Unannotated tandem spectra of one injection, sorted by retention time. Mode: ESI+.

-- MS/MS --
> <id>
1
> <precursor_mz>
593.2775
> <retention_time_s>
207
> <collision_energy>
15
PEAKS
[593.2776]=100.0
[547.2724]=1.4

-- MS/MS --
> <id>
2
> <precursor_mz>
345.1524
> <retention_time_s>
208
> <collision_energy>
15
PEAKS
[345.1518]=100.0
[329.1903]=3.5
[329.1738]=1.7
[289.1316]=1.6
[280.1065]=1.9
[263.8458]=1.8
[263.0618]=1.4
[258.8464]=1.6
[243.1178]=1.5
[231.1504]=1.4
[211.1110]=1.3
[206.0518]=1.4
[197.1338]=2.4
[196.0429]=1.9
[187.1106]=1.7
[186.0060]=2.7
[175.0072]=1.5
[173.0560]=1.5
[170.1005]=1.6
[163.0069]=1.6
[158.0737]=1.3
[158.0289]=1.9
[157.0999]=1.8
[142.0819]=1.3
[134.0724]=1.4
[125.0203]=3.1
[121.9945]=1.4
[110.0192]=1.7

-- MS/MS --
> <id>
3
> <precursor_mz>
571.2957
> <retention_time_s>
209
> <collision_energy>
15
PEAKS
[565.8174]=42.1
[544.3235]=100.0
[535.0565]=44.8
[524.9949]=49.5
[500.7704]=66.4
[493.4300]=31.8
[451.1115]=44.8
[444.0022]=29.0
[398.1649]=37.4
[368.0784]=48.6
[357.1782]=47.7
[355.1164]=29.0
[331.1772]=30.8
[307.1532]=29.9
[298.2219]=39.3
[285.0593]=29.9
[281.1212]=40.2
[271.1455]=29.9
[270.1015]=49.5
[246.0582]=35.5
[227.0532]=32.7
[220.1123]=30.8
[207.1452]=40.2
[206.0844]=30.8
[187.1255]=28.9
[176.1171]=34.6
[123.0894]=30.8
[107.0743]=29.0

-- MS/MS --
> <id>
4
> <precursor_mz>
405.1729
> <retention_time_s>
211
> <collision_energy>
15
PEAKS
[405.1720]=100.0
[403.0250]=2.8
[387.1842]=2.0
[360.7139]=2.9
[353.0089]=2.2
[350.6780]=3.7
[349.0742]=2.5
[338.0173]=2.1
[330.6738]=3.1
[329.1953]=1.9
[296.0670]=2.8
[270.3177]=2.9
[266.9648]=2.2
[262.1091]=1.8
[252.1088]=2.2
[238.1183]=2.9
[231.0985]=2.8
[199.1005]=1.9
[198.9916]=2.3
[196.0799]=2.2
[193.0905]=1.8
[191.0416]=2.3
[187.1136]=2.6
[178.8074]=1.8
[158.9799]=1.8
[148.0077]=1.9
[147.0416]=1.9
[126.9717]=4.7

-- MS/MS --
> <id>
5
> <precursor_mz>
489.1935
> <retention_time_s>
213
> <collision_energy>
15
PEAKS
[489.1939]=100.0
[466.2202]=0.8
[457.2307]=1.2
[443.1876]=4.0
[413.0657]=0.9
[395.1156]=0.9
[391.1306]=0.8
[389.1270]=0.8
[371.9035]=1.2
[365.9221]=1.2
[364.8130]=0.8
[363.1993]=1.1
[337.1670]=0.7
[331.6985]=1.1
[317.1055]=0.8
[303.1665]=0.8
[296.1859]=0.8
[283.1120]=1.0
[269.1259]=0.7
[243.0845]=1.7
[243.0744]=0.9
[180.1045]=1.0
[169.1026]=0.8
[155.0735]=1.0
[153.0558]=0.8
[151.0774]=0.9
[123.0068]=0.9
[121.0274]=0.8

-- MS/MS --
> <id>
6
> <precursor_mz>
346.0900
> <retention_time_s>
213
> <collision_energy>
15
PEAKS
[330.1993]=24.5
[329.1956]=100.0
[310.0841]=20.3
[291.0485]=23.8
[288.0804]=30.8
[286.1416]=23.8
[272.0278]=20.3
[262.0962]=21.7
[257.8357]=28.0
[248.0283]=28.0
[245.0908]=37.1
[226.0695]=22.4
[223.1022]=19.6
[211.0739]=36.4
[196.0762]=25.2
[195.0894]=18.9
[195.0557]=20.3
[188.0723]=19.6
[173.0714]=25.9
[170.0640]=42.0
[159.1624]=25.2
[145.1035]=46.9
[145.0653]=38.5
[138.9853]=22.4
[136.0322]=22.4
[109.1172]=19.6
[108.0918]=24.5
[105.0339]=29.4

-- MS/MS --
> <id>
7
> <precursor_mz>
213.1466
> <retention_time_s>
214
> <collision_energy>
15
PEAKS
[203.0226]=29.8
[199.1113]=40.4
[187.1135]=91.5
[182.0972]=31.9
[181.0645]=35.6
[175.9938]=48.9
[173.0985]=72.4
[172.0912]=31.9
[158.0464]=67.8
[157.0615]=55.3
[150.0988]=100.0
[148.0117]=70.2
[144.0425]=48.9
[139.0567]=74.5
[137.0509]=31.9
[131.0867]=55.3
[129.0712]=48.9
[115.0558]=59.6
[105.0715]=78.7

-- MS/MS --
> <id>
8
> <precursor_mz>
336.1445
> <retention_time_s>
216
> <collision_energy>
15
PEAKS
[336.1464]=45.0
[309.7898]=8.0
[295.1131]=7.2
[278.0722]=8.0
[261.1581]=7.2
[245.0447]=7.7
[235.0080]=9.6
[217.9194]=8.4
[209.0264]=14.4
[207.0849]=14.6
[197.0114]=8.4
[194.0564]=9.4
[193.0534]=7.3
[193.0473]=13.0
[184.9902]=10.3
[182.9963]=14.6
[180.9947]=17.1
[180.9677]=8.8
[175.0375]=9.4
[165.1291]=10.5
[163.9868]=12.9
[162.9863]=14.2
[155.0574]=7.4
[137.9803]=9.0
[136.9681]=7.2
[126.0262]=9.9
[125.0237]=100.0
[119.0504]=13.8

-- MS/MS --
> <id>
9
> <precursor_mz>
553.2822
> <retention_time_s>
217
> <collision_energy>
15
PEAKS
[553.2826]=100.0
[508.2813]=1.0
[507.2761]=1.7

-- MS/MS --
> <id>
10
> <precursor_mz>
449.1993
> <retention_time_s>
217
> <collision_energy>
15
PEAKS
[449.1994]=100.0
[404.9197]=1.7
[404.1953]=2.0
[403.1947]=3.7
[353.1341]=1.1
[277.1770]=3.1
[275.1630]=10.9
[273.1454]=2.3
[267.0897]=1.6
[254.0202]=1.1
[253.0152]=8.3
[235.0063]=8.0
[231.0650]=1.1
[208.0219]=1.1
[193.9949]=1.0
[192.9940]=1.2
[189.0003]=1.5
[186.0808]=1.1
[182.0510]=1.2
[180.9962]=2.2
[175.9899]=1.1
[166.1253]=1.2
[162.9845]=4.9
[161.9878]=2.0
[160.9904]=1.4
[154.9779]=1.4
[149.0253]=1.0
[136.9655]=1.3

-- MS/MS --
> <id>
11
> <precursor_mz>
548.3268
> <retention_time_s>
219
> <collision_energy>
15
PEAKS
[548.3237]=65.4
[542.1341]=29.7
[541.6598]=35.7
[531.3065]=55.2
[531.2956]=100.0
[529.1429]=30.4
[505.3021]=63.4
[504.3139]=33.0
[503.3053]=38.9
[465.0255]=44.2
[458.8291]=35.0
[457.1700]=38.3
[442.8787]=33.7
[379.1397]=49.8
[373.8913]=29.7
[370.4038]=30.4
[366.6855]=39.6
[346.0280]=55.5
[345.0534]=30.7
[317.7936]=42.9
[278.0173]=41.6
[256.1781]=29.7
[223.9435]=37.7
[222.0735]=31.0
[209.0994]=31.0
[177.1137]=45.6
[137.0832]=62.1
[133.0851]=69.5

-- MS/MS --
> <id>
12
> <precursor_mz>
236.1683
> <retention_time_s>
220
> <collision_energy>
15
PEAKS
[222.1500]=52.3
[218.0399]=84.1
[214.8202]=68.1
[213.0308]=68.2
[192.0788]=56.8
[191.0715]=56.8
[184.1329]=77.3
[183.0650]=72.7
[181.0870]=52.3
[177.0580]=95.5
[169.9332]=52.3
[168.9255]=100.0
[165.0684]=75.0
[163.0755]=54.5
[153.0691]=65.9
[151.8653]=81.8
[147.9906]=58.6
[142.0761]=95.5
[135.8958]=59.1
[133.1037]=59.1
[132.0806]=90.9
[132.0566]=88.6
[132.0444]=90.9
[131.0883]=58.4
[125.0611]=54.5
[124.0758]=93.2
[118.0420]=63.6
[109.1014]=90.9

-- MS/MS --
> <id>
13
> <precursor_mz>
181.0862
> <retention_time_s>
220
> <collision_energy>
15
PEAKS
[155.0847]=25.3
[151.0223]=28.2
[145.0646]=25.0
[137.0603]=53.5
[125.0438]=32.4
[120.0794]=23.6
[117.0613]=100.0
[112.9904]=52.1
[111.0463]=22.5
[105.0348]=36.6
[100.9560]=70.4

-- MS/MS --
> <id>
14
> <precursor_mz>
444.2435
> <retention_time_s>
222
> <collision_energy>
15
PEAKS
[444.2396]=19.4
[428.2607]=15.4
[401.2126]=19.9
[371.2270]=25.4
[362.1603]=19.9
[316.1986]=14.9
[313.0702]=18.9
[305.1013]=26.9
[289.0764]=14.4
[288.0724]=100.0
[273.1564]=19.4
[272.0616]=41.3
[271.0586]=48.8
[249.0553]=19.4
[233.1281]=20.9
[232.8595]=18.4
[227.0596]=18.9
[223.0384]=16.4
[221.1353]=16.4
[217.1566]=18.4
[193.9829]=14.9
[189.0199]=18.4
[180.1015]=15.9
[177.1103]=22.9
[150.9864]=19.4
[149.0230]=39.5
[143.0830]=16.4
[133.0851]=30.3

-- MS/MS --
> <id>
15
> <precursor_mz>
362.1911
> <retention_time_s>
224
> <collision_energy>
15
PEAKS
[362.1913]=100.0
[343.2544]=8.3
[340.3781]=7.2
[328.2643]=7.6
[310.9182]=11.1
[307.0782]=7.2
[289.7234]=7.6
[251.1768]=6.7
[225.0842]=9.8
[221.9738]=6.7
[217.9888]=8.7
[212.9824]=7.2
[208.7614]=9.1
[206.9585]=11.5
[204.0763]=6.7
[200.2253]=9.1
[195.1514]=7.9
[180.0981]=6.8
[170.8802]=7.4
[169.1139]=7.6
[168.8833]=7.8
[166.9429]=6.7
[146.0228]=7.0
[125.9891]=13.7
[115.0551]=7.9
[114.9996]=6.8
[110.0876]=8.3
[105.1388]=9.2

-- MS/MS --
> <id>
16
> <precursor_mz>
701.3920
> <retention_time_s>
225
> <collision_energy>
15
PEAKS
[701.3929]=100.0
[697.2313]=3.2
[685.2024]=4.7
[684.3517]=2.6
[667.6079]=3.9
[637.2953]=3.1
[632.9647]=2.9
[568.9590]=2.2
[558.1764]=2.4
[487.0330]=4.1
[486.0639]=2.4
[463.4800]=2.5
[459.1942]=2.4
[371.1754]=2.6
[368.6904]=2.8
[343.1322]=2.4
[342.0943]=3.5
[326.0224]=3.1
[317.0838]=2.5
[303.1255]=2.2
[298.1798]=4.0
[297.1527]=2.5
[290.1443]=3.3
[199.1086]=3.6
[196.9680]=4.2
[180.1043]=4.4
[176.0332]=2.3
[166.0838]=4.1

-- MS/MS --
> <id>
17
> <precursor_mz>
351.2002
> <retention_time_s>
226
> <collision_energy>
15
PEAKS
[345.6606]=41.4
[337.1177]=44.3
[307.7320]=42.8
[256.0971]=77.1
[249.1187]=41.4
[243.1202]=45.7
[221.0736]=41.4
[220.0733]=40.0
[214.0649]=48.6
[209.1182]=52.9
[201.9847]=40.0
[195.0621]=50.0
[188.0774]=47.1
[171.0836]=100.0
[170.0560]=48.6
[167.0390]=42.8
[164.1432]=61.4
[161.0624]=45.7
[150.0900]=45.7
[147.9818]=45.3
[147.0403]=47.1
[145.0646]=50.0
[145.0516]=45.7
[139.0392]=52.9
[131.0838]=60.0
[120.0865]=46.9
[120.0458]=52.9
[107.0860]=52.9

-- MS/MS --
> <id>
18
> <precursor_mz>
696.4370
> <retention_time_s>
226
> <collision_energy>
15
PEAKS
[688.3195]=55.1
[686.2282]=61.2
[681.2947]=100.0
[679.5052]=95.9
[679.3104]=59.2
[639.2808]=81.6
[635.2797]=73.5
[626.2379]=65.3
[590.7139]=55.1
[575.8538]=59.2
[562.8380]=65.3
[540.0792]=61.2
[514.1926]=67.3
[495.2617]=87.7
[442.0375]=53.1
[441.2567]=87.7
[435.7125]=53.1
[341.1584]=55.1
[310.1714]=61.2
[283.0440]=61.2
[241.1380]=53.1
[239.0493]=65.3
[234.1749]=55.1
[191.9758]=85.7
[170.0642]=85.7
[169.0702]=55.1
[164.0704]=65.3
[160.9853]=63.3

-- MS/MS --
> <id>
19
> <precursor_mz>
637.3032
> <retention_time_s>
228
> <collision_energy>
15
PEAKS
[637.3031]=100.0
[591.2981]=1.9

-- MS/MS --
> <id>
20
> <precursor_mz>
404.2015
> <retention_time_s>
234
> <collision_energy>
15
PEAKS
[404.2013]=100.0
[386.1699]=2.9
[370.2056]=2.9
[365.3650]=3.1
[345.1559]=4.5
[345.1099]=2.7
[334.0503]=3.2
[318.0965]=2.8
[310.1161]=3.2
[307.0270]=4.0
[306.0956]=3.0
[289.0945]=3.7
[265.1502]=2.8
[258.1153]=3.1
[257.1368]=2.7
[243.0614]=2.8
[236.0943]=3.8
[232.0165]=3.6
[231.1332]=8.0
[231.1118]=5.8
[215.1200]=3.6
[180.1405]=3.6
[147.0430]=2.9
[146.0677]=3.6
[136.0462]=2.9
[130.0646]=2.9
[115.0372]=3.2
[105.0696]=5.2

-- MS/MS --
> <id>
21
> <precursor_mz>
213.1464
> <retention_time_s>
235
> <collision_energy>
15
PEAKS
[200.1184]=67.4
[189.0678]=55.9
[186.1291]=55.9
[186.0986]=61.8
[183.1684]=100.0
[183.1047]=55.9
[176.0044]=82.4
[171.1181]=70.6
[169.1040]=47.1
[168.0828]=44.1
[166.0602]=73.5
[161.0943]=79.4
[159.1170]=44.1
[159.0756]=55.9
[158.0748]=44.1
[157.1053]=50.0
[154.0756]=79.4
[152.1453]=44.1
[144.0793]=67.6
[136.9886]=61.6
[134.9726]=52.9
[132.9944]=52.9
[132.0685]=82.4
[131.0510]=55.9
[129.0002]=55.9
[116.9487]=88.2

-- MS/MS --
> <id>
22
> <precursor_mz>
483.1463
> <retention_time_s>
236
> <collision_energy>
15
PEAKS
[483.1471]=3.4
[468.3317]=2.4
[464.1291]=2.9
[460.0446]=2.2
[438.6615]=2.0
[432.2864]=2.7
[408.1935]=4.1
[372.8729]=3.1
[359.9618]=10.3
[343.1669]=2.0
[334.7884]=3.1
[309.1247]=4.2
[308.1201]=17.2
[307.7717]=3.6
[307.1158]=100.0
[289.1071]=2.7
[289.0914]=2.5
[260.9820]=2.1
[249.2810]=2.5
[232.2318]=2.3
[217.0138]=2.5
[193.9675]=2.6
[138.0062]=2.0
[126.0921]=3.0
[110.0363]=3.1
[103.1243]=2.2

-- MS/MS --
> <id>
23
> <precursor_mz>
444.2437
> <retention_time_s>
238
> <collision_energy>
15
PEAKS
[425.2133]=20.6
[400.2181]=23.5
[371.2293]=40.8
[326.0978]=18.2
[302.8792]=16.3
[279.0952]=19.2
[278.0997]=14.4
[276.1264]=16.8
[272.0606]=19.2
[271.0622]=100.0
[249.1072]=19.2
[235.0521]=17.3
[233.0235]=16.8
[229.0803]=37.9
[225.0865]=29.8
[218.9026]=16.3
[207.1002]=42.2
[207.0440]=13.9
[200.0380]=22.6
[177.1152]=31.2
[163.8889]=15.8
[150.0263]=13.4
[149.0250]=20.8
[131.0492]=36.9
[129.0532]=15.4
[126.9711]=13.4
[109.0665]=13.9
[109.0390]=14.9

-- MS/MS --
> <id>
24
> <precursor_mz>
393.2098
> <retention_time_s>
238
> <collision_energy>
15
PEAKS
[393.2062]=63.6
[335.0551]=25.7
[334.1415]=26.7
[331.1735]=25.7
[315.1682]=62.8
[313.1027]=31.4
[259.1462]=27.6
[244.0310]=62.5
[232.1430]=24.8
[231.1443]=26.7
[230.1362]=24.8
[229.1623]=28.6
[221.1516]=35.2
[209.1634]=34.3
[203.0725]=26.7
[201.1221]=32.5
[200.1070]=26.7
[200.0390]=95.2
[196.0153]=36.2
[153.0009]=40.9
[139.9701]=26.7
[136.1219]=24.8
[134.9906]=33.3
[134.0981]=25.7
[132.9969]=33.3
[123.0019]=25.7
[121.0683]=33.3
[120.0808]=100.0

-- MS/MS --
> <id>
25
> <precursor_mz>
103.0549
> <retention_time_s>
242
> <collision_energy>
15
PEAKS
[103.0555]=100.0
[102.0475]=70.4

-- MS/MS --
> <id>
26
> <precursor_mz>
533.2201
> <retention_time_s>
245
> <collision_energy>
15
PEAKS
[533.2202]=100.0
[509.7386]=0.6
[487.2155]=2.4
[456.8919]=0.8
[407.7905]=0.5
[371.0250]=0.6

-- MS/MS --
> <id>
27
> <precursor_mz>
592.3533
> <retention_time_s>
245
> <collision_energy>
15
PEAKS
[592.3536]=67.5
[582.1876]=58.9
[575.3315]=50.0
[573.3532]=50.0
[571.3489]=46.4
[519.6236]=53.6
[498.6688]=87.5
[447.7823]=62.5
[445.4535]=46.4
[415.1585]=51.8
[404.4749]=75.0
[400.0735]=53.6
[363.6969]=50.0
[311.3425]=60.7
[301.0403]=44.7
[291.0940]=44.7
[289.7380]=44.7
[277.0368]=51.8
[273.1131]=50.0
[246.0737]=100.0
[238.0440]=66.1
[237.0745]=44.7
[221.1250]=85.7
[214.8184]=91.1
[191.0352]=60.7
[185.9642]=64.2
[156.0879]=46.4
[150.0474]=71.4

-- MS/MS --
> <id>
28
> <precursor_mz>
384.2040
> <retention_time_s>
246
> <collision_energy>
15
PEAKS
[384.2034]=100.0
[368.2490]=1.4
[323.1422]=1.6
[308.1423]=1.7
[282.8749]=1.5
[280.1275]=1.7
[253.1040]=2.0
[251.0957]=1.9
[237.0579]=1.6
[234.1547]=1.4
[207.1031]=2.1
[197.0398]=2.2
[197.0152]=2.6
[196.1076]=1.8
[185.0504]=1.4
[183.0609]=1.7
[183.0461]=1.4
[180.1056]=3.8
[173.1336]=3.1
[149.0944]=1.5
[147.1173]=1.7
[137.0342]=3.3
[135.1174]=3.9
[133.1016]=1.7
[131.0878]=3.4
[131.0837]=1.6
[105.0687]=2.1
[105.0348]=1.4

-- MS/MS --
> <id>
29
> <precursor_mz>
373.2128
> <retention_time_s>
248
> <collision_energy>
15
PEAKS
[358.8936]=39.8
[346.3694]=41.9
[344.9150]=36.5
[342.9038]=36.5
[336.9452]=38.7
[332.8405]=49.5
[331.0842]=47.3
[311.0920]=43.0
[297.1208]=39.8
[296.2729]=36.5
[287.7544]=52.7
[275.8305]=77.4
[268.2231]=46.2
[248.8692]=37.6
[219.1773]=39.8
[193.0979]=36.5
[180.0983]=35.5
[179.0036]=41.9
[169.8121]=43.0
[169.0060]=47.3
[167.0032]=36.5
[164.1650]=45.2
[160.1635]=38.7
[153.8851]=61.3
[141.0029]=41.9
[140.1064]=78.5
[124.9059]=36.5
[122.0114]=100.0

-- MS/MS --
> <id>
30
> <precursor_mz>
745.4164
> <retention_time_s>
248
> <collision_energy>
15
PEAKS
[745.4181]=100.0
[726.3439]=1.2
[705.3383]=1.5
[628.6508]=1.0
[628.3484]=1.3
[627.2475]=1.0
[625.5485]=1.1
[624.8817]=1.0
[624.6846]=1.0
[621.0755]=1.2
[592.8939]=1.5
[583.9152]=1.0
[562.7535]=1.0
[558.3380]=1.0
[550.8442]=1.2
[529.2247]=1.0
[526.5220]=1.0
[523.0633]=1.0
[467.0049]=1.0
[462.2191]=1.5
[430.6655]=1.0
[379.1738]=1.0
[359.9694]=1.0
[317.3680]=0.9
[272.7376]=1.0
[263.2793]=2.7
[118.0660]=1.0
[104.0382]=1.2

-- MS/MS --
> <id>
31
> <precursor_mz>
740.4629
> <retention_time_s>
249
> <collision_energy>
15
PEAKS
[740.4654]=100.0
[738.2828]=23.3
[733.8862]=32.2
[732.3419]=33.5
[725.3202]=43.8
[676.1042]=28.1
[666.8046]=19.8
[649.9339]=30.8
[633.9727]=19.8
[608.3825]=30.1
[600.9058]=18.5
[593.3463]=19.2
[588.2179]=22.6
[564.1730]=26.0
[559.7486]=19.8
[554.2396]=19.2
[522.8569]=16.4
[510.5607]=31.5
[486.1544]=36.3
[472.6918]=32.2
[438.1967]=23.3
[437.8250]=23.3
[343.0504]=17.1
[338.2045]=19.8
[323.7051]=22.6
[298.9696]=15.7
[295.1019]=21.2
[234.9119]=17.1

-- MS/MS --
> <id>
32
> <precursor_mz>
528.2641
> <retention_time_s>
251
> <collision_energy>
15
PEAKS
[528.2596]=28.3
[506.7249]=23.0
[501.2624]=16.7
[501.2511]=15.1
[475.2305]=12.7
[455.2476]=22.2
[433.5076]=12.7
[433.1911]=22.6
[405.1134]=13.1
[380.9921]=13.1
[371.0443]=13.6
[343.1557]=11.5
[332.1255]=16.8
[331.1730]=15.2
[329.0295]=23.4
[313.1267]=24.2
[312.0280]=21.1
[311.0841]=12.3
[311.0235]=100.0
[309.9946]=15.2
[302.1788]=12.3
[273.1094]=15.6
[180.1082]=13.1
[171.1184]=14.8
[155.0686]=17.1
[147.0800]=11.5
[119.0850]=12.7
[111.0460]=11.9

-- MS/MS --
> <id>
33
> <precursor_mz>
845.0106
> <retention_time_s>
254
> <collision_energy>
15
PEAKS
[835.1841]=47.0
[825.3872]=39.0
[813.6086]=76.0
[788.5887]=56.0
[787.3913]=81.0
[777.1804]=100.0
[767.7584]=56.0
[765.1702]=53.0
[764.5483]=40.0
[760.7619]=76.0
[731.7596]=37.0
[677.8307]=48.0
[670.2437]=41.0
[650.8110]=51.0
[644.0239]=40.0
[623.2734]=40.0
[566.1826]=65.0
[563.5244]=76.0
[536.0441]=47.0
[535.9580]=50.0
[467.2979]=39.0
[365.6735]=95.0
[365.1886]=51.0
[286.1762]=93.0
[211.1465]=61.7
[193.1320]=44.0
[183.1507]=42.0
[143.1154]=36.0

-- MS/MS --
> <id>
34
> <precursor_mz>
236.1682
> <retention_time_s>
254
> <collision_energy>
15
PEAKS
[206.9822]=33.4
[198.0930]=60.5
[176.9218]=33.4
[173.0991]=46.2
[169.9302]=30.3
[165.0704]=38.2
[159.0682]=41.4
[158.1058]=41.4
[153.0680]=52.6
[152.9015]=51.0
[151.0053]=30.3
[150.9625]=42.7
[148.0910]=49.4
[147.0796]=30.3
[141.0694]=71.7
[136.0896]=38.2
[135.0810]=78.1
[133.0677]=52.6
[132.9524]=46.2
[132.9062]=58.9
[130.0732]=62.1
[129.0012]=52.6
[122.9644]=47.8
[115.0956]=49.3
[115.0547]=100.0
[108.9614]=46.2
[105.0689]=74.9
[104.0582]=36.6

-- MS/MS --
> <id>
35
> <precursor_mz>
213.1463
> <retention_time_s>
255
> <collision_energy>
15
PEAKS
[202.1428]=100.0
[200.0009]=44.7
[182.8569]=86.3
[168.0572]=33.3
[167.0893]=27.4
[165.0690]=29.4
[155.0847]=92.1
[147.9853]=35.1
[143.0868]=52.9
[142.0638]=32.9
[142.0167]=41.2
[141.0572]=37.3
[141.0353]=27.4
[138.1003]=37.3
[131.9090]=45.1
[130.9306]=35.3
[128.0623]=45.1
[127.0548]=27.4
[126.9727]=45.1
[121.0873]=49.0
[121.0281]=29.4
[115.0543]=88.2
[107.0501]=27.4
[103.0526]=47.1

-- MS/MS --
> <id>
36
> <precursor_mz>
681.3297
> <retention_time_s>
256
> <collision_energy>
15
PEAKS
[681.3292]=100.0
[636.3259]=0.8
[635.3259]=2.4

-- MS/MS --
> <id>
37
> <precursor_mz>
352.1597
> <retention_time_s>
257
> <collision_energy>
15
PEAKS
[352.1548]=100.0
[343.1417]=59.3
[311.0068]=66.3
[295.8376]=47.5
[279.1380]=54.2
[278.8583]=57.6
[267.1379]=47.5
[262.1338]=74.6
[261.1312]=98.3
[252.8679]=52.5
[247.0757]=59.3
[245.1538]=49.1
[235.0926]=50.8
[220.0490]=47.5
[216.9210]=50.8
[210.0503]=79.6
[205.0144]=47.5
[203.1067]=44.1
[192.1526]=79.6
[183.0934]=43.7
[183.0639]=43.7
[181.9360]=74.6
[180.9704]=44.1
[177.0255]=91.5
[168.0372]=81.3
[154.0088]=67.8
[144.8672]=57.6
[132.0831]=49.1

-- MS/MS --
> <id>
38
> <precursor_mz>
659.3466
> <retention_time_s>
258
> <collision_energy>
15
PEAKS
[632.3549]=99.6
[620.1588]=55.1
[617.1957]=75.5
[563.2245]=61.2
[538.9370]=85.7
[523.7734]=57.1
[516.9023]=81.6
[501.8549]=100.0
[498.2746]=73.5
[483.2422]=73.5
[475.0962]=77.5
[445.1169]=57.1
[421.1567]=81.6
[394.2821]=89.8
[391.0708]=69.4
[354.9792]=67.3
[329.2032]=53.1
[306.1879]=59.2
[305.0004]=55.1
[302.9439]=63.3
[283.1668]=61.2
[265.0519]=87.7
[244.1266]=59.2
[153.0555]=59.2
[133.0852]=95.9
[127.0800]=81.6
[125.0613]=59.2
[109.0647]=75.5

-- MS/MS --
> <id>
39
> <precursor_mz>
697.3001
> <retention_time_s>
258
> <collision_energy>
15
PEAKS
[697.3012]=100.0
[693.0938]=3.5
[687.9736]=1.4
[687.8397]=1.7
[676.7232]=1.2
[670.3019]=1.4
[666.3928]=1.8
[640.2839]=2.9
[639.2697]=1.9
[583.1970]=1.2
[540.2214]=1.4
[535.3048]=1.7
[526.1825]=1.3
[519.0972]=1.2
[505.2335]=1.7
[495.1972]=2.0
[458.9120]=1.1
[432.1544]=1.0
[410.1984]=1.2
[341.7158]=1.0
[314.2300]=1.1
[291.1652]=1.2
[285.9362]=1.3
[258.0443]=1.1
[231.0819]=1.0
[227.0585]=2.6
[195.0158]=1.3
[154.9650]=1.5

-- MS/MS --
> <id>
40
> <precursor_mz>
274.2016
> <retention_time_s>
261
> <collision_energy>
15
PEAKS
[274.2019]=64.8
[257.2561]=50.5
[233.0476]=53.9
[219.1519]=57.1
[219.0613]=36.3
[215.1263]=37.5
[215.1071]=54.9
[206.1204]=35.2
[199.0768]=100.0
[192.9582]=69.2
[186.0967]=41.7
[185.0919]=67.8
[183.0402]=48.3
[178.8861]=61.5
[172.8623]=53.9
[162.9805]=35.5
[158.9192]=58.3
[157.0780]=38.5
[148.9099]=40.6
[147.8276]=43.9
[146.1126]=42.8
[144.1015]=53.7
[133.9109]=53.9
[129.8857]=47.2
[127.0388]=35.2
[112.1071]=45.0
[106.9292]=37.4
[105.0029]=42.8

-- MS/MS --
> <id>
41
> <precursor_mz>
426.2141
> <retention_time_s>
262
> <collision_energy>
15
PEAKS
[426.2142]=100.0
[419.6758]=3.4
[418.8728]=5.1
[417.1307]=3.1
[381.7945]=5.6
[373.1467]=7.9
[346.8822]=3.4
[334.1907]=3.3
[317.8548]=3.7
[307.1288]=3.1
[297.8134]=4.3
[296.1797]=3.7
[288.0370]=3.4
[261.0549]=4.0
[237.0842]=6.5
[236.1239]=3.0
[226.1089]=3.5
[205.1189]=4.4
[204.1497]=4.7
[201.0438]=6.9
[191.2231]=4.1
[191.1058]=4.1
[186.1010]=5.1
[158.0737]=6.2
[145.1024]=7.8
[140.0700]=3.6
[139.1147]=3.1
[108.8506]=3.5

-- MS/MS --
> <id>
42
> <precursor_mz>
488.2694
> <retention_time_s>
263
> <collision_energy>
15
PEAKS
[488.2702]=100.0
[443.2518]=59.6
[427.2513]=29.1
[416.2568]=24.1
[415.2527]=41.8
[399.4865]=31.9
[373.2028]=19.2
[323.1053]=21.3
[313.9897]=24.8
[313.1364]=19.9
[313.1014]=32.9
[295.1334]=27.0
[293.1112]=19.2
[286.1333]=36.2
[285.8530]=22.0
[284.0052]=40.4
[267.1039]=19.2
[263.1078]=26.2
[258.1503]=19.9
[252.1010]=34.7
[177.1118]=98.6
[177.1015]=21.9
[177.0266]=19.2
[169.0869]=28.4
[163.1113]=22.7
[150.0127]=20.6
[143.0004]=20.5
[133.0869]=83.7

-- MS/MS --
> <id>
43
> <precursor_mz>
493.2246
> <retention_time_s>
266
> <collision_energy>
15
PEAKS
[493.2253]=100.0
[472.1673]=0.7
[469.1458]=0.7
[459.1768]=0.9
[449.2466]=0.7
[447.2360]=0.5
[447.2197]=4.3
[418.0395]=0.7
[413.3010]=1.1
[406.8792]=0.6
[381.3064]=0.8
[371.1027]=0.7
[367.8977]=0.5
[353.1585]=0.6
[344.8383]=0.5
[323.0620]=0.5
[321.0344]=0.6
[320.1844]=1.3
[319.1497]=0.6
[275.0162]=0.8
[262.1927]=0.5
[233.0673]=0.8
[195.0920]=0.7

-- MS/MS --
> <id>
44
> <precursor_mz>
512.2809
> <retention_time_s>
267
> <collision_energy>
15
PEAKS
[506.8130]=49.7
[496.6754]=33.7
[464.2501]=42.2
[443.2016]=52.4
[415.2695]=31.9
[393.2133]=37.5
[389.1748]=100.0
[370.9443]=30.0
[327.1862]=39.4
[317.2064]=44.0
[298.9896]=42.2
[283.1436]=46.9
[277.1223]=37.5
[269.9672]=27.2
[261.1015]=34.7
[256.0551]=36.5
[245.1641]=27.2
[228.0553]=30.0
[213.1618]=75.0
[194.9570]=38.4
[189.1267]=65.6
[185.1355]=31.6
[181.0929]=34.7
[181.0499]=32.8
[180.1018]=43.1
[178.9674]=32.8
[111.0418]=33.7
[109.9928]=30.9

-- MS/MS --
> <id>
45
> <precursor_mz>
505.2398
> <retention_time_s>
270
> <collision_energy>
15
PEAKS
[445.2152]=21.8
[383.1437]=32.3
[344.1907]=55.6
[331.0937]=21.1
[331.0797]=22.5
[316.1435]=25.3
[316.0563]=100.0
[315.1087]=20.4
[315.0773]=23.2
[310.1190]=35.9
[308.0139]=27.4
[295.0374]=43.6
[289.0467]=22.5
[285.8970]=26.0
[284.0978]=29.5
[265.1220]=68.2
[264.0094]=20.4
[236.0000]=35.9
[231.8876]=54.2
[221.9644]=35.9
[218.9886]=21.8
[197.0796]=25.8
[183.1178]=29.5
[165.0221]=35.9
[153.0933]=21.8
[153.0204]=23.9
[143.9927]=26.0
[131.0831]=24.6

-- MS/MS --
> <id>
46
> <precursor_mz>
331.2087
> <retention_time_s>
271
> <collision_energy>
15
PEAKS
[331.2090]=100.0
[327.9753]=1.6
[293.1569]=1.2
[293.1485]=3.1
[293.1412]=3.4
[276.1208]=0.9
[272.9519]=0.8
[265.1254]=1.2
[251.1096]=0.8
[249.1454]=1.4
[241.2992]=1.2
[241.0998]=1.3
[240.0554]=0.9
[208.1339]=0.9
[204.0278]=0.8
[200.0978]=1.0
[197.8616]=1.2
[190.1109]=0.7
[189.0912]=0.8
[185.0219]=1.6
[164.8734]=1.0
[153.0718]=1.4
[151.0480]=1.1
[142.0820]=0.8
[136.0643]=0.9
[124.0094]=1.2
[118.0511]=0.8
[109.1006]=0.7

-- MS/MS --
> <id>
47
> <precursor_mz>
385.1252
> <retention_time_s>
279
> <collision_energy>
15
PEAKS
[371.1748]=47.8
[335.2154]=43.5
[315.1837]=47.8
[301.2011]=41.3
[295.1167]=63.0
[289.8397]=67.4
[280.1322]=45.7
[273.0318]=63.0
[270.0663]=63.0
[265.1138]=41.3
[263.0907]=41.3
[248.1435]=63.0
[243.0982]=49.7
[231.0986]=89.1
[227.1000]=45.7
[213.1163]=65.2
[209.0867]=50.0
[209.0078]=100.0
[186.0687]=56.5
[184.0960]=69.6
[179.0738]=43.5
[177.1259]=56.5
[175.1123]=41.3
[173.0963]=45.7
[153.0206]=45.7
[150.1000]=63.0
[121.1042]=56.4
[113.0230]=62.9

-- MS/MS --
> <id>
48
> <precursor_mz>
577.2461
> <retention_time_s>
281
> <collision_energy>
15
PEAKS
[577.2464]=100.0
[532.2444]=1.7
[531.2402]=2.8
[329.3377]=0.9

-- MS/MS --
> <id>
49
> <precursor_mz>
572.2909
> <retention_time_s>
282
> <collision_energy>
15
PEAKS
[572.2971]=37.9
[572.2859]=37.4
[540.5189]=15.2
[527.2733]=53.9
[527.2617]=35.8
[509.2564]=21.3
[501.9537]=15.2
[500.2758]=14.8
[499.2859]=17.1
[499.2716]=100.0
[495.8275]=16.0
[349.1917]=20.8
[334.1555]=16.4
[331.8457]=14.8
[331.3831]=16.8
[331.1746]=21.3
[305.1598]=19.9
[289.1316]=30.2
[289.1254]=25.9
[287.1516]=15.6
[245.1039]=22.1
[207.9519]=50.9
[194.9032]=18.0
[177.1144]=26.5
[157.0505]=15.2
[155.0676]=20.1
[133.0855]=20.4
[129.0582]=16.6

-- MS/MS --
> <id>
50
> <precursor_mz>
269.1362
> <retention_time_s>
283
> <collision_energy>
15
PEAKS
[254.1201]=50.0
[252.0742]=47.6
[232.8531]=69.0
[227.1850]=40.5
[213.2154]=52.4
[213.0564]=71.4
[198.1258]=54.8
[188.9502]=45.2
[179.0872]=47.6
[177.0726]=71.2
[175.0609]=42.8
[175.0120]=95.2
[169.8737]=61.9
[169.0970]=81.0
[166.0071]=47.6
[161.0942]=100.0
[159.0838]=54.4
[149.0327]=45.2
[147.0821]=74.6
[146.0589]=76.2
[143.0867]=42.0
[142.0531]=45.2
[139.0541]=88.1
[138.1033]=54.8
[130.0468]=61.9
[118.9001]=57.1
[112.9013]=40.5
[110.0963]=76.2

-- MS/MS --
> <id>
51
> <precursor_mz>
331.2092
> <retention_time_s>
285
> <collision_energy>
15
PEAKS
[331.2090]=100.0
[319.2908]=0.5
[315.2310]=0.6
[298.1352]=0.5
[292.0855]=0.9
[287.0715]=0.8
[252.3126]=0.6
[249.1671]=0.6
[247.0766]=0.6
[245.2279]=0.5
[238.7375]=0.6
[236.0252]=0.6
[234.7645]=0.7
[228.8416]=0.7
[223.2740]=0.8
[223.0679]=0.6
[215.1247]=0.6
[181.8683]=0.7
[169.9027]=0.6
[159.1167]=0.6
[141.1286]=1.0
[135.0744]=0.5
[133.0676]=0.9
[120.0714]=0.7
[110.0389]=0.9
[109.9630]=0.7
[105.0721]=0.7
[100.0001]=0.5

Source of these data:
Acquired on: Waters SYNAPT G2-S
